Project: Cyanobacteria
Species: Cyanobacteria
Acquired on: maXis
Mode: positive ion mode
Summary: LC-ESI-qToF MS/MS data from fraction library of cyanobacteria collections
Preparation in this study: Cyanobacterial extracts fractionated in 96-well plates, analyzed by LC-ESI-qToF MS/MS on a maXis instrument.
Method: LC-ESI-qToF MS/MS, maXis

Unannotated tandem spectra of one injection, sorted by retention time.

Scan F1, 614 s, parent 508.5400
Peak: 508.5432 / 999
Peak: 256.2598 / 120
Peak: 366.8033 / 76
Peak: 273.9953 / 74
Peak: 506.3217 / 71
Peak: 166.0900 / 70
Peak: 506.4844 / 67
Peak: 430.9087 / 65
Peak: 371.2111 / 64
Peak: 282.3228 / 62
Peak: 326.3335 / 62
Peak: 464.3302 / 62
Peak: 505.5115 / 62
Peak: 288.9233 / 61

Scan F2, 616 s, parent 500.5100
Peak: 226.9510 / 999
Peak: 498.5225 / 219
Peak: 111.1154 / 197
Peak: 158.9626 / 181
Peak: 362.9224 / 181
Peak: 421.4426 / 165
Peak: 320.8570 / 162
Peak: 184.8896 / 158
Peak: 481.5117 / 158
Peak: 294.9303 / 142
Peak: 445.4756 / 128
Peak: 139.1575 / 118
Peak: 250.9099 / 118
Peak: 295.2990 / 116

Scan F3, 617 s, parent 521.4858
Peak: 521.4891 / 999
Peak: 481.2815 / 232
Peak: 482.2818 / 58
Peak: 184.8869 / 41
Peak: 270.3170 / 40
Peak: 518.8350 / 30
Peak: 518.5733 / 29
Peak: 455.4539 / 26
Peak: 364.3603 / 25
Peak: 208.2086 / 23
Peak: 518.3329 / 23
Peak: 320.8755 / 22
Peak: 488.3477 / 21
Peak: 463.1858 / 20

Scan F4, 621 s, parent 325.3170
Peak: 284.2946 / 999
Peak: 285.2976 / 123
Peak: 286.3047 / 105
Peak: 266.2859 / 103
Peak: 262.8998 / 45
Peak: 190.8952 / 41
Peak: 95.1124 / 39
Peak: 243.8817 / 35
Peak: 212.1992 / 34
Peak: 126.9640 / 33
Peak: 126.1290 / 31

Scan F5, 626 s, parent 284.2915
Peak: 284.2937 / 999
Peak: 155.9843 / 57
Peak: 244.8473 / 54
Peak: 195.0670 / 43
Peak: 218.0398 / 43
Peak: 209.0999 / 41
Peak: 282.2792 / 41
Peak: 216.9274 / 36
Peak: 98.0991 / 34

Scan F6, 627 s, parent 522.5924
Peak: 522.5958 / 999
Peak: 270.3144 / 21
Peak: 320.8647 / 17
Peak: 520.5747 / 12
Peak: 520.3435 / 11
Peak: 388.8491 / 11
Peak: 303.7477 / 11
Peak: 482.5904 / 10
Peak: 386.2741 / 10
Peak: 424.9106 / 10
Peak: 519.3270 / 10
Peak: 488.8185 / 9
Peak: 482.2884 / 9
Peak: 103.9534 / 9

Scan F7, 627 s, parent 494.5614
Peak: 494.5648 / 999
Peak: 226.9501 / 59
Peak: 270.3163 / 35
Peak: 292.9578 / 27
Peak: 362.9302 / 27
Peak: 492.5461 / 22
Peak: 197.1934 / 21
Peak: 163.9400 / 20
Peak: 318.7919 / 19
Peak: 322.3408 / 19
Peak: 357.1600 / 19
Peak: 405.8444 / 19
Peak: 492.9941 / 19
Peak: 340.3508 / 18

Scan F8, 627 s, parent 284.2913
Peak: 284.2931 / 999
Peak: 252.0303 / 82
Peak: 243.8876 / 71
Peak: 83.0455 / 62
Peak: 268.2966 / 59
Peak: 113.0920 / 58
Peak: 196.1273 / 54
Peak: 205.9891 / 51
Peak: 252.9506 / 51
Peak: 57.0837 / 50
Peak: 98.0952 / 50
Peak: 217.1150 / 50
Peak: 266.2765 / 42

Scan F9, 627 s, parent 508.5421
Peak: 508.5464 / 999
Peak: 256.2616 / 225
Peak: 467.3369 / 145
Peak: 306.8875 / 142
Peak: 215.1460 / 122
Peak: 284.2948 / 122
Peak: 440.1454 / 96
Peak: 439.1579 / 89
Peak: 223.0938 / 87
Peak: 382.4062 / 87
Peak: 274.8260 / 85
Peak: 398.7274 / 85
Peak: 441.3361 / 85
Peak: 442.8635 / 85

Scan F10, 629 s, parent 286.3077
Peak: 286.3087 / 999
Peak: 284.2935 / 522
Peak: 258.1875 / 69
Peak: 193.0848 / 60
Peak: 248.2567 / 56
Peak: 243.8954 / 52
Peak: 147.9940 / 48
Peak: 240.0752 / 48
Peak: 268.2993 / 39

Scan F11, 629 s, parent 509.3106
Peak: 509.3138 / 999
Peak: 226.9471 / 144
Peak: 142.0626 / 133
Peak: 506.5573 / 129
Peak: 507.3191 / 93
Peak: 256.2580 / 81
Peak: 362.9185 / 77
Peak: 182.8915 / 76
Peak: 219.0697 / 70
Peak: 284.2925 / 64
Peak: 439.8077 / 64
Peak: 312.3192 / 62
Peak: 443.3331 / 58
Peak: 257.2604 / 56

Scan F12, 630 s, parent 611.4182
Peak: 611.4210 / 999
Peak: 430.9210 / 43
Peak: 609.4542 / 43
Peak: 242.9329 / 40
Peak: 324.2233 / 36
Peak: 576.8832 / 34
Peak: 301.7189 / 34
Peak: 350.6680 / 34
Peak: 362.9188 / 34
Peak: 181.0740 / 32
Peak: 135.0033 / 31
Peak: 404.9392 / 31
Peak: 608.9409 / 31
Peak: 122.0975 / 30

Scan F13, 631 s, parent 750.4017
Peak: 709.3826 / 999
Peak: 711.3789 / 587
Peak: 712.3810 / 373
Peak: 710.3875 / 253
Peak: 748.8584 / 229
Peak: 226.9508 / 222
Peak: 746.8494 / 222
Peak: 158.9647 / 157
Peak: 747.8402 / 153
Peak: 329.2402 / 124
Peak: 702.0640 / 116
Peak: 362.9325 / 111
Peak: 748.5101 / 105
Peak: 430.9273 / 98

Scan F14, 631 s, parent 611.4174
Peak: 611.4218 / 999
Peak: 609.4439 / 64
Peak: 608.4101 / 44
Peak: 200.9593 / 43
Peak: 226.9529 / 42
Peak: 272.2013 / 39
Peak: 608.7445 / 33
Peak: 443.1904 / 32
Peak: 230.2726 / 31
Peak: 301.2177 / 30
Peak: 541.8258 / 30
Peak: 221.9539 / 29
Peak: 601.4201 / 28
Peak: 609.3547 / 28

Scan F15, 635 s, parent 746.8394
Peak: 709.3791 / 999
Peak: 710.3834 / 603
Peak: 746.8488 / 307
Peak: 711.3767 / 261
Peak: 226.9524 / 230
Peak: 744.8250 / 160
Peak: 158.9637 / 121
Peak: 263.0838 / 99
Peak: 709.6297 / 99
Peak: 339.1147 / 94
Peak: 444.8678 / 88
Peak: 554.3680 / 88
Peak: 743.5095 / 86
Peak: 467.5436 / 85

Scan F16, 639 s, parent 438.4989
Peak: 438.5023 / 999
Peak: 371.1571 / 32
Peak: 214.2599 / 22
Peak: 372.1653 / 18
Peak: 175.9501 / 15
Peak: 320.8727 / 14
Peak: 433.7930 / 13
Peak: 301.1672 / 13
Peak: 371.1877 / 13
Peak: 381.2901 / 12
Peak: 285.7809 / 12
Peak: 436.4942 / 12
Peak: 298.2992 / 12
Peak: 242.2873 / 11

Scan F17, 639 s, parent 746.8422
Peak: 709.3802 / 999
Peak: 710.3832 / 470
Peak: 711.3775 / 253
Peak: 744.8441 / 164
Peak: 746.8445 / 164
Peak: 200.9492 / 66
Peak: 744.6813 / 66
Peak: 653.3184 / 65
Peak: 244.2653 / 53
Peak: 392.1971 / 52
Peak: 631.4098 / 52
Peak: 214.1896 / 51
Peak: 693.3551 / 50
Peak: 709.0306 / 48

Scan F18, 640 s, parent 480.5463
Peak: 480.5481 / 999
Peak: 441.2947 / 71
Peak: 442.2983 / 61
Peak: 184.8822 / 57
Peak: 264.8556 / 50
Peak: 448.1225 / 50
Peak: 414.2345 / 48
Peak: 478.3560 / 47
Peak: 226.9463 / 45
Peak: 280.8868 / 45
Peak: 441.7585 / 44
Peak: 444.3054 / 44
Peak: 267.0365 / 40
Peak: 239.1508 / 39

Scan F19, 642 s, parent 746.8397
Peak: 709.3783 / 999
Peak: 710.3804 / 446
Peak: 711.3793 / 187
Peak: 746.8430 / 110
Peak: 226.9473 / 87
Peak: 200.9512 / 46
Peak: 744.8207 / 45
Peak: 447.1455 / 39
Peak: 708.2569 / 38
Peak: 694.3430 / 35
Peak: 693.3504 / 33
Peak: 441.2775 / 32
Peak: 235.1330 / 32
Peak: 472.9030 / 31

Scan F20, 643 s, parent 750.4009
Peak: 709.3786 / 999
Peak: 711.3788 / 470
Peak: 710.3829 / 380
Peak: 712.3825 / 150
Peak: 746.8444 / 47
Peak: 713.3850 / 37
Peak: 693.3402 / 36
Peak: 747.8500 / 33
Peak: 750.4009 / 27
Peak: 695.3462 / 23
Peak: 226.9507 / 20
Peak: 748.8405 / 17
Peak: 494.5571 / 17
Peak: 712.5154 / 15

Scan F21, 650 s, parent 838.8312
Peak: 226.9505 / 999
Peak: 362.9266 / 311
Peak: 430.9176 / 283
Peak: 634.8757 / 257
Peak: 566.8951 / 164
Peak: 498.9124 / 141
Peak: 702.8568 / 128
Peak: 770.8560 / 115
Peak: 771.8510 / 100
Peak: 567.9010 / 99
Peak: 222.9096 / 97
Peak: 697.4518 / 95
Peak: 183.9668 / 91
Peak: 400.7528 / 87

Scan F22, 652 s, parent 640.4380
Peak: 640.4420 / 999
Peak: 638.4788 / 101
Peak: 638.9054 / 80
Peak: 637.9555 / 79
Peak: 569.3103 / 58
Peak: 283.2556 / 56
Peak: 226.9542 / 52
Peak: 611.4278 / 52
Peak: 185.1349 / 46
Peak: 637.8777 / 46
Peak: 267.9677 / 42
Peak: 430.9164 / 42
Peak: 604.6263 / 42
Peak: 437.8768 / 41

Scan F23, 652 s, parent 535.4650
Peak: 535.4651 / 999
Peak: 226.9570 / 56
Peak: 533.3561 / 56
Peak: 471.7905 / 51
Peak: 533.4232 / 46
Peak: 352.8029 / 45
Peak: 453.7911 / 42
Peak: 532.0130 / 40
Peak: 265.9631 / 39
Peak: 247.1041 / 38
Peak: 264.2699 / 37
Peak: 532.3699 / 37
Peak: 487.3548 / 36
Peak: 147.1117 / 34

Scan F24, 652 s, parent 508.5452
Peak: 508.5443 / 999
Peak: 226.9513 / 300
Peak: 284.2915 / 262
Peak: 506.5247 / 217
Peak: 441.3049 / 205
Peak: 492.5613 / 168
Peak: 506.5648 / 158
Peak: 439.1451 / 141
Peak: 143.0702 / 134
Peak: 443.1404 / 113
Peak: 288.9253 / 102
Peak: 506.4700 / 102
Peak: 506.3938 / 100
Peak: 443.8696 / 98

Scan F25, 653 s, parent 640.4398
Peak: 640.4431 / 999
Peak: 507.1319 / 41
Peak: 226.9518 / 36
Peak: 264.2698 / 35
Peak: 637.9636 / 34
Peak: 430.9102 / 33
Peak: 502.7769 / 29
Peak: 283.2612 / 28
Peak: 638.7573 / 28
Peak: 637.5607 / 26
Peak: 362.9373 / 26
Peak: 573.8748 / 26
Peak: 173.1639 / 25
Peak: 638.4624 / 25

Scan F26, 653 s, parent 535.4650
Peak: 535.4695 / 999
Peak: 533.4448 / 137
Peak: 318.7956 / 73
Peak: 363.7833 / 73
Peak: 533.8378 / 62
Peak: 226.9475 / 57
Peak: 297.1729 / 57
Peak: 533.3388 / 57
Peak: 281.8115 / 54
Peak: 398.3263 / 54
Peak: 532.0356 / 53
Peak: 284.2945 / 52
Peak: 299.3175 / 52
Peak: 391.2404 / 52

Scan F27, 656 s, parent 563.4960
Peak: 563.5012 / 999
Peak: 226.9523 / 63
Peak: 430.9128 / 41
Peak: 561.4805 / 39
Peak: 362.9268 / 36
Peak: 158.9641 / 25
Peak: 561.3937 / 15
Peak: 532.3531 / 12
Peak: 498.8928 / 12
Peak: 227.9626 / 11
Peak: 330.8433 / 11
Peak: 560.3802 / 10
Peak: 98.1032 / 9
Peak: 135.0519 / 8

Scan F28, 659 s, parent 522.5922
Peak: 522.5960 / 999
Peak: 519.4721 / 75
Peak: 520.4824 / 66
Peak: 520.5859 / 40
Peak: 184.8872 / 12
Peak: 282.3196 / 12
Peak: 270.3166 / 12
Peak: 226.9487 / 11
Peak: 373.8578 / 10
Peak: 456.8475 / 9
Peak: 304.3378 / 8
Peak: 375.1981 / 8
Peak: 520.2856 / 8
Peak: 349.3609 / 7

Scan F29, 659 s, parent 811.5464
Peak: 811.5463 / 999
Peak: 373.1065 / 270
Peak: 226.9519 / 236
Peak: 793.5413 / 193
Peak: 415.1564 / 192
Peak: 809.5283 / 168
Peak: 569.3277 / 165
Peak: 301.0840 / 161
Peak: 199.0564 / 152
Peak: 315.1035 / 138
Peak: 499.2401 / 138
Peak: 158.9657 / 136
Peak: 461.3523 / 131
Peak: 302.0875 / 122

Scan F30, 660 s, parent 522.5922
Peak: 522.5953 / 999
Peak: 519.4741 / 215
Peak: 520.4775 / 185
Peak: 520.5741 / 28
Peak: 226.9579 / 26
Peak: 270.3147 / 18
Peak: 456.8404 / 17
Peak: 320.8659 / 16
Peak: 378.3655 / 13
Peak: 252.8720 / 12
Peak: 245.2088 / 10
Peak: 451.9605 / 10
Peak: 223.0820 / 10
Peak: 331.8393 / 9

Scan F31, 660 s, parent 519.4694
Peak: 519.4736 / 999
Peak: 270.3135 / 40
Peak: 517.3633 / 38
Peak: 240.9023 / 32
Peak: 348.0083 / 32
Peak: 516.3544 / 32
Peak: 362.9109 / 30
Peak: 350.3512 / 30
Peak: 268.2988 / 29
Peak: 516.2897 / 29
Peak: 245.2088 / 28
Peak: 226.9525 / 27
Peak: 333.9671 / 27
Peak: 215.0878 / 27

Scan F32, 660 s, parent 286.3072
Peak: 286.3112 / 999
Peak: 284.2926 / 261
Peak: 216.1398 / 64
Peak: 251.2003 / 64
Peak: 49.0214 / 62
Peak: 111.1157 / 58
Peak: 266.2828 / 57
Peak: 268.3000 / 54
Peak: 229.9167 / 50
Peak: 245.8792 / 49

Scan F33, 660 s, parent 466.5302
Peak: 466.5318 / 999
Peak: 464.5205 / 118
Peak: 356.9154 / 93
Peak: 378.8965 / 79
Peak: 300.8932 / 77
Peak: 366.3691 / 72
Peak: 464.4720 / 72
Peak: 252.8811 / 69
Peak: 463.5032 / 69
Peak: 158.9662 / 67
Peak: 224.0789 / 66
Peak: 399.0373 / 66
Peak: 391.3587 / 64
Peak: 447.4069 / 64

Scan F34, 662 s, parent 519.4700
Peak: 519.4742 / 999
Peak: 517.4556 / 29
Peak: 517.3712 / 15
Peak: 226.9552 / 12
Peak: 517.5049 / 12
Peak: 516.4978 / 10
Peak: 441.2936 / 9
Peak: 96.0815 / 7
Peak: 330.8461 / 7
Peak: 229.1088 / 7
Peak: 476.9764 / 7
Peak: 225.9358 / 7
Peak: 482.3025 / 7
Peak: 498.9337 / 7

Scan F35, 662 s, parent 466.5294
Peak: 466.5324 / 999
Peak: 226.9532 / 117
Peak: 463.7949 / 79
Peak: 463.2660 / 78
Peak: 385.9798 / 74
Peak: 194.1260 / 72
Peak: 214.2481 / 66
Peak: 265.9534 / 65
Peak: 244.1225 / 62
Peak: 329.0430 / 61
Peak: 463.7606 / 61
Peak: 294.9508 / 59
Peak: 464.4608 / 56
Peak: 463.4998 / 55

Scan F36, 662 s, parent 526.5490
Peak: 523.5994 / 999
Peak: 524.5989 / 420
Peak: 526.5508 / 204
Peak: 524.3675 / 133
Peak: 340.3669 / 110
Peak: 312.3218 / 105
Peak: 524.8544 / 105
Peak: 226.9502 / 97
Peak: 252.8717 / 92
Peak: 455.3082 / 88
Peak: 239.2343 / 80
Peak: 388.8472 / 76
Peak: 313.3225 / 75
Peak: 522.5984 / 72

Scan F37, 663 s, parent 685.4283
Peak: 685.4338 / 999
Peak: 683.4278 / 229
Peak: 226.9486 / 76
Peak: 683.4829 / 65
Peak: 681.4240 / 64
Peak: 683.5353 / 58
Peak: 528.9741 / 55
Peak: 638.5163 / 52
Peak: 618.5928 / 48
Peak: 462.9294 / 47
Peak: 531.2560 / 47
Peak: 652.5018 / 47
Peak: 197.9685 / 46
Peak: 355.9011 / 46

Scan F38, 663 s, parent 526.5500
Peak: 523.5978 / 999
Peak: 524.6061 / 268
Peak: 312.3261 / 210
Peak: 524.3558 / 171
Peak: 526.5522 / 156
Peak: 522.5931 / 143
Peak: 184.8890 / 119
Peak: 226.9514 / 97
Peak: 270.3127 / 94
Peak: 326.3390 / 89
Peak: 524.8514 / 84
Peak: 320.8670 / 67
Peak: 361.1788 / 66
Peak: 393.1285 / 65

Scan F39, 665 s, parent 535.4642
Peak: 533.4869 / 999
Peak: 535.4665 / 630
Peak: 226.9440 / 125
Peak: 532.3532 / 124
Peak: 533.3214 / 120
Peak: 532.4308 / 113
Peak: 533.3318 / 89
Peak: 294.7798 / 82
Peak: 481.5029 / 82
Peak: 442.8220 / 81
Peak: 504.3224 / 81
Peak: 284.3397 / 78
Peak: 532.5413 / 78
Peak: 265.2641 / 75

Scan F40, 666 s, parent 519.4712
Peak: 519.4761 / 999
Peak: 517.4572 / 49

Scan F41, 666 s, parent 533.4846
Peak: 533.4892 / 999
Peak: 226.9486 / 257
Peak: 362.9245 / 101
Peak: 531.3887 / 95
Peak: 186.1926 / 71
Peak: 123.0769 / 68
Peak: 322.2376 / 68
Peak: 494.5647 / 67
Peak: 268.2937 / 60
Peak: 352.7881 / 60
Peak: 433.3211 / 60
Peak: 158.9604 / 59
Peak: 265.9565 / 59
Peak: 227.9565 / 58

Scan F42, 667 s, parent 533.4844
Peak: 533.4879 / 999
Peak: 226.9510 / 265
Peak: 158.9622 / 153
Peak: 530.5253 / 124
Peak: 531.4841 / 81
Peak: 531.3427 / 80
Peak: 471.8223 / 70
Peak: 531.4405 / 68
Peak: 466.8211 / 67
Peak: 250.1542 / 65
Peak: 279.2949 / 58
Peak: 326.8804 / 58
Peak: 256.2726 / 56
Peak: 371.1653 / 56

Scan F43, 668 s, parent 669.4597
Peak: 669.4648 / 999
Peak: 226.9487 / 188
Peak: 173.1474 / 123
Peak: 283.2548 / 109
Peak: 158.9662 / 106
Peak: 430.9171 / 105
Peak: 362.9233 / 92
Peak: 294.9370 / 68
Peak: 645.3989 / 67
Peak: 311.2886 / 64
Peak: 519.3419 / 64
Peak: 400.8366 / 62
Peak: 500.3925 / 62
Peak: 606.5456 / 62

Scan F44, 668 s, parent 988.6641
Peak: 494.5627 / 999
Peak: 709.3773 / 677
Peak: 495.5676 / 501
Peak: 711.3780 / 484
Peak: 226.9487 / 337
Peak: 710.3851 / 275
Peak: 988.6648 / 248
Peak: 430.9103 / 130
Peak: 342.2249 / 122
Peak: 713.3807 / 119
Peak: 343.2208 / 112
Peak: 712.3718 / 107
Peak: 566.8824 / 106
Peak: 496.5561 / 103

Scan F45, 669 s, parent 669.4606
Peak: 669.4639 / 999
Peak: 362.9240 / 134
Peak: 226.9521 / 124
Peak: 430.9137 / 103
Peak: 533.4918 / 68
Peak: 666.9932 / 38
Peak: 667.4818 / 38
Peak: 666.4521 / 37
Peak: 634.8690 / 36
Peak: 667.4152 / 33
Peak: 537.9349 / 33
Peak: 667.3168 / 32
Peak: 447.9052 / 31
Peak: 158.9665 / 30

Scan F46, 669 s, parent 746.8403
Peak: 709.3781 / 999
Peak: 710.3800 / 318
Peak: 711.3804 / 151
Peak: 746.8503 / 52
Peak: 693.3476 / 48
Peak: 653.3182 / 20
Peak: 694.3512 / 19
Peak: 695.3580 / 19
Peak: 709.6343 / 15
Peak: 744.8401 / 14
Peak: 576.3853 / 13
Peak: 494.5667 / 11
Peak: 654.3209 / 10
Peak: 694.6849 / 10

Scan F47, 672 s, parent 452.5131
Peak: 452.5173 / 999
Peak: 259.0164 / 89
Peak: 437.9190 / 81
Peak: 178.9326 / 79
Peak: 214.2526 / 78
Peak: 182.9830 / 75
Peak: 316.1823 / 73
Peak: 321.3521 / 73
Peak: 223.0345 / 69
Peak: 411.2147 / 69
Peak: 82.9477 / 67
Peak: 437.8190 / 67
Peak: 232.7377 / 66
Peak: 385.1759 / 66

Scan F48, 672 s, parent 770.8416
Peak: 226.9500 / 999
Peak: 498.9018 / 386
Peak: 362.9203 / 314
Peak: 158.9637 / 301
Peak: 566.8856 / 250
Peak: 767.7376 / 238
Peak: 430.9117 / 193
Peak: 345.1635 / 178
Peak: 227.9504 / 163
Peak: 567.8885 / 159
Peak: 770.8423 / 157
Peak: 108.1050 / 142
Peak: 458.8533 / 138
Peak: 473.0731 / 127

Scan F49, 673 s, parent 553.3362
Peak: 497.2795 / 999
Peak: 498.2781 / 309
Peak: 550.6272 / 255
Peak: 551.3496 / 166
Peak: 499.2841 / 112
Peak: 278.2894 / 88
Peak: 441.2200 / 86
Peak: 278.2715 / 84
Peak: 294.9507 / 84
Peak: 508.5337 / 80
Peak: 266.9750 / 79
Peak: 500.7178 / 70
Peak: 431.3100 / 68
Peak: 550.5483 / 68

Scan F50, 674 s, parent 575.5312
Peak: 575.5354 / 999
Peak: 307.1141 / 111
Peak: 573.3857 / 104
Peak: 475.2950 / 75
Peak: 573.8752 / 74
Peak: 281.2975 / 62
Peak: 308.0048 / 62
Peak: 412.2849 / 62
Peak: 323.3173 / 57
Peak: 573.3494 / 57
Peak: 367.3832 / 56
Peak: 240.9611 / 54
Peak: 315.1499 / 54
Peak: 437.9941 / 54

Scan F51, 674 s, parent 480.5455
Peak: 480.5455 / 999
Peak: 228.2661 / 57
Peak: 208.0079 / 48
Peak: 396.9812 / 46
Peak: 478.5068 / 44
Peak: 411.0372 / 43
Peak: 319.0339 / 40
Peak: 417.2052 / 40
Peak: 242.2858 / 39
Peak: 478.7862 / 39
Peak: 254.8789 / 36
Peak: 270.3127 / 36
Peak: 441.3022 / 35
Peak: 414.2755 / 34

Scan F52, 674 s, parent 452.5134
Peak: 452.5175 / 999
Peak: 316.1930 / 78
Peak: 229.2835 / 77
Peak: 158.9613 / 74
Peak: 269.3083 / 62
Peak: 449.4510 / 62
Peak: 385.1786 / 61
Peak: 256.2979 / 60
Peak: 261.0254 / 60
Peak: 371.1540 / 60
Peak: 372.0824 / 60
Peak: 411.3359 / 60
Peak: 305.1231 / 57
Peak: 383.0918 / 51

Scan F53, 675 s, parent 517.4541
Peak: 517.4561 / 999
Peak: 515.3528 / 76
Peak: 226.9521 / 34
Peak: 515.5372 / 28
Peak: 379.9057 / 24
Peak: 514.5275 / 17
Peak: 216.9275 / 15
Peak: 451.0091 / 15
Peak: 507.4915 / 15
Peak: 397.2349 / 14
Peak: 218.1251 / 14
Peak: 508.3482 / 14
Peak: 488.0052 / 14
Peak: 242.9366 / 13

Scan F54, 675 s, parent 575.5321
Peak: 575.5350 / 999
Peak: 573.3978 / 80
Peak: 573.5669 / 67
Peak: 439.1474 / 64
Peak: 540.3445 / 49
Peak: 385.7333 / 47
Peak: 434.5189 / 47
Peak: 501.4973 / 47
Peak: 510.2210 / 47
Peak: 184.0695 / 45
Peak: 226.9486 / 45
Peak: 439.2569 / 45
Peak: 540.8721 / 45
Peak: 158.9612 / 42

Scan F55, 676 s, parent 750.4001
Peak: 709.3801 / 999
Peak: 711.3795 / 683
Peak: 710.3829 / 409
Peak: 712.3815 / 228
Peak: 747.8483 / 77
Peak: 746.8516 / 63
Peak: 226.9501 / 46
Peak: 750.4025 / 43
Peak: 693.3423 / 43
Peak: 494.5751 / 34
Peak: 430.9148 / 29
Peak: 713.3851 / 28
Peak: 748.8514 / 27
Peak: 495.5642 / 20

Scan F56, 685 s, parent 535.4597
Peak: 535.4658 / 999
Peak: 532.5440 / 266
Peak: 362.9305 / 257
Peak: 284.2954 / 231
Peak: 520.5770 / 222
Peak: 226.9503 / 212
Peak: 533.3344 / 187
Peak: 158.9677 / 185
Peak: 533.5571 / 181
Peak: 492.5529 / 166
Peak: 533.4802 / 162
Peak: 265.9647 / 147
Peak: 430.9184 / 133
Peak: 532.3510 / 127

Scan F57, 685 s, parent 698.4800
Peak: 698.4886 / 999
Peak: 226.9517 / 709
Peak: 430.9167 / 591
Peak: 566.8865 / 534
Peak: 158.9645 / 312
Peak: 696.6485 / 239
Peak: 311.2981 / 204
Peak: 669.4634 / 175
Peak: 634.8704 / 162
Peak: 562.5191 / 115
Peak: 362.9854 / 113
Peak: 362.9288 / 111
Peak: 630.5511 / 111
Peak: 414.3285 / 109

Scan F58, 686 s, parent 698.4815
Peak: 698.4866 / 999
Peak: 430.9122 / 474
Peak: 226.9510 / 291
Peak: 362.9211 / 152
Peak: 158.9638 / 142
Peak: 566.8931 / 100
Peak: 634.8721 / 96
Peak: 294.9438 / 93
Peak: 695.4520 / 69
Peak: 696.0104 / 66
Peak: 695.5883 / 57
Peak: 695.5463 / 52
Peak: 498.9060 / 50
Peak: 696.6280 / 48

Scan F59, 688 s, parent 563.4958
Peak: 563.5009 / 999
Peak: 362.9263 / 104
Peak: 430.9115 / 73
Peak: 226.9493 / 69
Peak: 294.9359 / 34
Peak: 561.3936 / 27
Peak: 561.4835 / 26
Peak: 560.4727 / 13
Peak: 158.9647 / 13
Peak: 192.2229 / 12
Peak: 560.3873 / 12
Peak: 520.5821 / 11
Peak: 540.3262 / 11
Peak: 309.2879 / 10

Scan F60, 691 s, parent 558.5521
Peak: 558.5527 / 999
Peak: 357.1411 / 374
Peak: 556.8828 / 358
Peak: 349.2198 / 299
Peak: 523.2726 / 299
Peak: 403.3109 / 278
Peak: 420.8799 / 278
Peak: 556.3757 / 267
Peak: 216.9216 / 246
Peak: 226.9502 / 240
Peak: 356.0287 / 240
Peak: 425.1326 / 235
Peak: 455.3007 / 230
Peak: 459.2841 / 230

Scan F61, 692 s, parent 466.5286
Peak: 466.5342 / 999
Peak: 242.2839 / 162
Peak: 464.5125 / 148
Peak: 355.1995 / 128
Peak: 226.2531 / 118
Peak: 463.7857 / 101
Peak: 262.9969 / 99
Peak: 160.9700 / 97
Peak: 428.1459 / 91
Peak: 399.1852 / 89
Peak: 252.2614 / 81
Peak: 419.7254 / 81
Peak: 381.1465 / 79
Peak: 410.1785 / 79

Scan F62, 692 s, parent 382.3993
Peak: 312.3230 / 999
Peak: 324.2987 / 915
Peak: 166.0954 / 693
Peak: 252.8813 / 624
Peak: 216.9189 / 583
Peak: 226.9451 / 583
Peak: 158.1519 / 555
Peak: 103.9596 / 541
Peak: 124.9229 / 513
Peak: 315.1924 / 513
Peak: 341.3580 / 513
Peak: 294.3189 / 500
Peak: 296.3265 / 486
Peak: 342.2177 / 430

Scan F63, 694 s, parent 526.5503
Peak: 523.5989 / 999
Peak: 524.6025 / 562
Peak: 526.5549 / 401
Peak: 480.5129 / 284
Peak: 312.3237 / 266
Peak: 340.3558 / 240
Peak: 481.5204 / 144
Peak: 226.9556 / 124
Peak: 268.3007 / 102
Peak: 320.8654 / 95
Peak: 524.8598 / 92
Peak: 524.3590 / 90
Peak: 252.8689 / 89
Peak: 184.8970 / 87

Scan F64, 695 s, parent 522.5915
Peak: 522.5960 / 999
Peak: 519.4752 / 273
Peak: 520.4765 / 200
Peak: 520.5779 / 55
Peak: 480.5171 / 54
Peak: 268.2971 / 25
Peak: 254.2816 / 21
Peak: 216.9263 / 18
Peak: 320.8581 / 16
Peak: 388.8549 / 16
Peak: 270.3167 / 14
Peak: 312.3260 / 13
Peak: 271.3293 / 12
Peak: 468.4226 / 12

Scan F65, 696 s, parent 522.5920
Peak: 522.5958 / 999
Peak: 519.4744 / 193
Peak: 520.4774 / 179
Peak: 520.5799 / 52
Peak: 270.3174 / 22
Peak: 481.5225 / 19
Peak: 216.9224 / 19
Peak: 520.2887 / 17
Peak: 184.8874 / 17
Peak: 340.3568 / 17
Peak: 226.9510 / 16
Peak: 519.3318 / 16
Peak: 312.3211 / 15
Peak: 506.5152 / 14

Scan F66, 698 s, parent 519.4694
Peak: 519.4743 / 999
Peak: 517.5109 / 52
Peak: 270.3162 / 51
Peak: 517.4579 / 32
Peak: 516.5129 / 32
Peak: 517.3679 / 32
Peak: 517.2178 / 24
Peak: 499.1335 / 24
Peak: 337.7017 / 22
Peak: 270.2824 / 21
Peak: 516.4479 / 21
Peak: 498.9113 / 21
Peak: 271.1469 / 20
Peak: 302.2653 / 20

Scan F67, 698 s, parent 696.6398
Peak: 226.9514 / 999
Peak: 311.2950 / 545
Peak: 158.9634 / 486
Peak: 693.4830 / 486
Peak: 693.5446 / 453
Peak: 283.2787 / 348
Peak: 533.8506 / 348
Peak: 228.9611 / 335
Peak: 331.1472 / 329
Peak: 424.8968 / 322
Peak: 696.6437 / 322
Peak: 371.1577 / 302
Peak: 497.9116 / 296
Peak: 265.2737 / 289

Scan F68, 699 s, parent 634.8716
Peak: 362.9248 / 999
Peak: 226.9464 / 812
Peak: 430.9125 / 631
Peak: 158.9637 / 411
Peak: 227.9533 / 187
Peak: 482.5271 / 168
Peak: 498.8957 / 168
Peak: 631.4282 / 144
Peak: 494.5509 / 139
Peak: 564.5108 / 137
Peak: 634.8801 / 126
Peak: 294.9383 / 120
Peak: 617.3040 / 118
Peak: 563.4986 / 115

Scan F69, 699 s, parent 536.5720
Peak: 536.5759 / 999
Peak: 284.2953 / 215
Peak: 492.5482 / 142
Peak: 282.3162 / 122
Peak: 285.2983 / 117
Peak: 453.7984 / 115
Peak: 533.4641 / 114
Peak: 362.9259 / 98
Peak: 226.9494 / 93
Peak: 274.2161 / 93
Peak: 534.4876 / 93
Peak: 447.2089 / 72
Peak: 533.5438 / 69
Peak: 263.0547 / 67

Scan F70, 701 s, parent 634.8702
Peak: 226.9499 / 999
Peak: 362.9252 / 814
Peak: 430.9080 / 714
Peak: 158.9643 / 372
Peak: 431.9198 / 175
Peak: 483.5312 / 136
Peak: 498.9031 / 136
Peak: 482.5146 / 134
Peak: 564.4949 / 132
Peak: 294.9575 / 124
Peak: 630.3054 / 114
Peak: 363.9368 / 110
Peak: 227.9504 / 108
Peak: 632.5308 / 104

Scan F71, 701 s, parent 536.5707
Peak: 536.5751 / 999
Peak: 284.2967 / 162
Peak: 494.5336 / 72
Peak: 534.5784 / 61
Peak: 331.3283 / 57
Peak: 451.2162 / 57
Peak: 270.3132 / 56
Peak: 318.7852 / 54
Peak: 471.0272 / 54
Peak: 283.3170 / 53
Peak: 533.8644 / 53
Peak: 453.7905 / 52
Peak: 530.2930 / 51
Peak: 335.8318 / 50

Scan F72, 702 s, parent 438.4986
Peak: 438.5011 / 999
Peak: 371.1602 / 73
Peak: 288.9320 / 66
Peak: 374.1773 / 55
Peak: 369.2450 / 50
Peak: 226.9509 / 47
Peak: 352.3544 / 43
Peak: 371.2228 / 42
Peak: 380.3949 / 40
Peak: 85.0158 / 38

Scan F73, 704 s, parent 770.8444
Peak: 226.9514 / 999
Peak: 634.8757 / 282
Peak: 498.9005 / 268
Peak: 430.9144 / 258
Peak: 362.9247 / 235
Peak: 158.9630 / 207
Peak: 566.8847 / 174
Peak: 227.9533 / 169
Peak: 770.8491 / 120
Peak: 363.9222 / 112
Peak: 247.1759 / 75
Peak: 146.1140 / 72
Peak: 342.2186 / 70
Peak: 431.9189 / 68

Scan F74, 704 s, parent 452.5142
Peak: 452.5166 / 999
Peak: 228.2599 / 85
Peak: 158.9637 / 73
Peak: 385.1783 / 62
Peak: 413.2603 / 61
Peak: 144.9807 / 54
Peak: 450.2822 / 48
Peak: 229.2653 / 47
Peak: 284.3496 / 46
Peak: 386.9967 / 40
Peak: 430.9047 / 40
Peak: 450.2442 / 40
Peak: 450.4385 / 40
Peak: 370.8202 / 39

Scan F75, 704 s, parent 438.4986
Peak: 438.5000 / 999
Peak: 371.1579 / 111
Peak: 147.8342 / 100
Peak: 239.2648 / 92
Peak: 234.9959 / 90
Peak: 435.2326 / 85
Peak: 237.1026 / 78
Peak: 235.9150 / 71
Peak: 324.0905 / 70
Peak: 380.3387 / 66
Peak: 242.2818 / 65
Peak: 228.1547 / 63
Peak: 436.9739 / 60

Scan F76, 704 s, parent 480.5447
Peak: 480.5493 / 999
Peak: 228.2253 / 128
Peak: 413.2672 / 123
Peak: 174.9274 / 99
Peak: 243.9388 / 90
Peak: 465.0511 / 88
Peak: 281.1838 / 87
Peak: 478.4070 / 81
Peak: 333.0874 / 79
Peak: 478.4897 / 79
Peak: 249.1007 / 78
Peak: 324.2088 / 78
Peak: 268.3065 / 70
Peak: 409.4005 / 67

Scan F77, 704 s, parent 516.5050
Peak: 226.9514 / 999
Peak: 243.9408 / 999
Peak: 514.5331 / 934
Peak: 242.9227 / 623
Peak: 268.3075 / 597
Peak: 514.3739 / 597
Peak: 177.1560 / 545
Peak: 216.9203 / 532
Peak: 266.2859 / 532
Peak: 418.3683 / 506
Peak: 308.3260 / 493
Peak: 250.2548 / 467
Peak: 513.4310 / 467

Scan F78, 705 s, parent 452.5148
Peak: 452.5183 / 999
Peak: 190.9889 / 78
Peak: 184.8914 / 72
Peak: 254.2916 / 69
Peak: 240.2758 / 68
Peak: 450.4643 / 66
Peak: 413.2577 / 63
Peak: 304.2895 / 62
Peak: 387.1537 / 62
Peak: 449.4596 / 62
Peak: 180.9804 / 60
Peak: 178.9863 / 59
Peak: 230.2670 / 59
Peak: 285.2903 / 59

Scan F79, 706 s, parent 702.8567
Peak: 430.9145 / 999
Peak: 362.9253 / 614
Peak: 226.9529 / 398
Peak: 158.9647 / 282
Peak: 498.9023 / 215
Peak: 566.8887 / 172
Peak: 431.9139 / 145
Peak: 699.4915 / 142
Peak: 569.9163 / 93
Peak: 294.9390 / 89
Peak: 634.8860 / 81
Peak: 698.9940 / 79
Peak: 700.4719 / 74
Peak: 227.9538 / 66

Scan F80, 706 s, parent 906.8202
Peak: 226.9502 / 999
Peak: 702.8719 / 387
Peak: 362.9274 / 272
Peak: 770.8484 / 232
Peak: 430.9157 / 202
Peak: 498.9041 / 162
Peak: 158.9648 / 123
Peak: 904.5771 / 121
Peak: 566.8834 / 119
Peak: 903.5921 / 113
Peak: 634.8734 / 111
Peak: 781.8312 / 108
Peak: 440.1548 / 106
Peak: 838.8215 / 106

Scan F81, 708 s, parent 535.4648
Peak: 535.4683 / 999
Peak: 284.2923 / 35
Peak: 532.3578 / 22
Peak: 265.9603 / 14
Peak: 363.9293 / 14
Peak: 533.2800 / 14
Peak: 533.5426 / 14
Peak: 532.5479 / 12
Peak: 532.4758 / 11
Peak: 407.0970 / 11
Peak: 363.2451 / 11
Peak: 92.0344 / 11
Peak: 533.3367 / 10
Peak: 200.0913 / 9

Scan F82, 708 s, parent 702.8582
Peak: 226.9500 / 999
Peak: 430.9175 / 775
Peak: 362.9241 / 529
Peak: 699.4959 / 237
Peak: 498.9054 / 227
Peak: 158.9646 / 207
Peak: 698.9915 / 183
Peak: 431.9160 / 168
Peak: 566.8920 / 148
Peak: 699.9786 / 141
Peak: 227.9518 / 100
Peak: 125.1076 / 95
Peak: 331.1911 / 88
Peak: 217.1888 / 83

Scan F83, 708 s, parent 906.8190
Peak: 226.9500 / 999
Peak: 770.8549 / 326
Peak: 158.9624 / 271
Peak: 362.9282 / 262
Peak: 702.8654 / 221
Peak: 634.8763 / 175
Peak: 430.9200 / 165
Peak: 566.8693 / 157
Peak: 294.9460 / 142
Peak: 903.5831 / 142
Peak: 498.9061 / 138
Peak: 494.5518 / 134
Peak: 838.8348 / 128
Peak: 483.3611 / 111

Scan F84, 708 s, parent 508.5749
Peak: 508.5780 / 999
Peak: 506.5619 / 175
Peak: 439.1591 / 140
Peak: 226.9512 / 128
Peak: 466.4902 / 123
Peak: 472.2596 / 107
Peak: 505.3470 / 93
Peak: 505.4654 / 89
Peak: 243.1131 / 83
Peak: 131.0692 / 78
Peak: 407.2416 / 77
Peak: 122.0546 / 72
Peak: 408.4232 / 72
Peak: 443.1911 / 70

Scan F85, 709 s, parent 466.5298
Peak: 466.5340 / 999
Peak: 242.2837 / 39
Peak: 226.9483 / 37
Peak: 464.5221 / 31
Peak: 228.2451 / 26
Peak: 242.2482 / 22
Peak: 464.2794 / 22
Peak: 430.2693 / 19
Peak: 237.1917 / 18
Peak: 243.2886 / 17
Peak: 246.1198 / 16
Peak: 411.9781 / 16
Peak: 438.6610 / 16
Peak: 270.3186 / 15

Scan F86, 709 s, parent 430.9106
Peak: 226.9506 / 999
Peak: 158.9640 / 134
Peak: 429.1740 / 122
Peak: 228.9544 / 100
Peak: 227.9558 / 87
Peak: 429.2667 / 84
Peak: 362.9160 / 64
Peak: 416.4903 / 59
Peak: 377.1018 / 57
Peak: 371.1733 / 56
Peak: 159.8181 / 53
Peak: 387.3026 / 49
Peak: 393.1248 / 49
Peak: 108.0161 / 47

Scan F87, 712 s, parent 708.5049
Peak: 495.2644 / 999
Peak: 663.4576 / 795
Peak: 708.5104 / 451
Peak: 439.1993 / 412
Peak: 551.3244 / 410
Peak: 496.2675 / 349
Peak: 664.4582 / 344
Peak: 226.9482 / 240
Peak: 552.3309 / 208
Peak: 705.4628 / 204
Peak: 665.4562 / 190
Peak: 704.4615 / 174
Peak: 553.3477 / 152
Peak: 706.4721 / 139

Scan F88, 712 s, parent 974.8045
Peak: 226.9507 / 999
Peak: 362.9276 / 372
Peak: 702.8617 / 275
Peak: 430.9154 / 228
Peak: 158.9627 / 187
Peak: 294.9341 / 142
Peak: 566.8825 / 130
Peak: 315.1995 / 111
Peak: 223.8021 / 97
Peak: 838.8391 / 97
Peak: 315.1057 / 95
Peak: 971.5764 / 95
Peak: 313.2319 / 93
Peak: 146.1190 / 92

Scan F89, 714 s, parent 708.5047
Peak: 708.5117 / 999
Peak: 495.2642 / 966
Peak: 663.4542 / 872
Peak: 551.3265 / 660
Peak: 496.2693 / 547
Peak: 664.4561 / 454
Peak: 552.3290 / 322
Peak: 607.3906 / 236
Peak: 439.2000 / 234
Peak: 226.9496 / 217
Peak: 440.2033 / 171
Peak: 553.3437 / 112
Peak: 608.3899 / 108
Peak: 705.4704 / 105

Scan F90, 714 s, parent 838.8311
Peak: 226.9511 / 999
Peak: 702.8670 / 590
Peak: 566.8886 / 301
Peak: 158.9650 / 282
Peak: 362.9267 / 270
Peak: 430.9079 / 266
Peak: 634.8831 / 242
Peak: 173.0768 / 234
Peak: 498.9129 / 232
Peak: 294.9359 / 177
Peak: 567.8783 / 150
Peak: 176.1392 / 118
Peak: 608.8964 / 114
Peak: 175.1244 / 112

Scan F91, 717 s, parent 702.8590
Peak: 226.9493 / 999
Peak: 430.9129 / 962
Peak: 158.9650 / 406
Peak: 663.4525 / 337
Peak: 362.9265 / 264
Peak: 495.2685 / 264
Peak: 566.8827 / 263
Peak: 699.4938 / 179
Peak: 498.9019 / 148
Peak: 294.9404 / 145
Peak: 551.3237 / 126
Peak: 698.9811 / 106
Peak: 265.9584 / 100
Peak: 685.4225 / 100
